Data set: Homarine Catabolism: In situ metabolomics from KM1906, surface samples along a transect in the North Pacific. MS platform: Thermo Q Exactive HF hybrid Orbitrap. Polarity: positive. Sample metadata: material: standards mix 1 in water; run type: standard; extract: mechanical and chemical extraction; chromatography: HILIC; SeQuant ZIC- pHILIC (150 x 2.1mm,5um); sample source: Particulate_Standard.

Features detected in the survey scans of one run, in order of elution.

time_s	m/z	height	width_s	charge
1293	353.908	1.9e4	50	-
1294	89.072	4.1e4	185	-
1295	195.088	2.0e4	34	-
1296	222.950	2.1e4	30	-
1297	141.051	4.2e4	50	-
1297	496.871	2.0e4	30	-
1298	227.212	1.9e4	36	-
1300	522.873	2.3e4	39	-
1301	180.044	2.3e4	48	-
1301	224.100	2.2e4	47	-
1301	100.025	2.0e4	21	-
1301	303.903	1.9e4	81	-
1302	604.821	2.0e4	35	-
1302	147.080	1.9e4	16	-
1303	500.890	2.4e4	36	-
1303	191.164	2.2e4	19	-
1304	164.067	4.9e4	269	-
1304	277.098	3.8e4	22	-
1304	252.046	2.7e4	18	-
1304	233.968	2.1e4	47	-
1304	536.864	1.9e4	7	-
1304	71.050	1.9e4	30	-
1304	70.066	1.0e5	17	-
1304	356.881	7.5e4	174	-
1304	85.051	7.0e4	16	-
1304	69.045	5.8e4	17	-
1304	311.945	3.3e4	89	-
1304	155.107	3.2e4	35	-
1304	365.106	2.9e4	64	-
1304	234.134	2.6e4	56	-
1304	152.057	2.6e4	153	-
1304	412.889	2.6e4	69	-
1304	86.097	2.3e4	18	-
1304	98.097	2.3e4	20	-
1304	108.056	1.9e4	20	-
1304	89.080	1.9e4	33	-
1305	240.918	6.4e4	153	-
1305	140.959	5.7e4	216	-
1305	95.019	5.0e4	525	-
1305	123.056	4.8e4	16	-
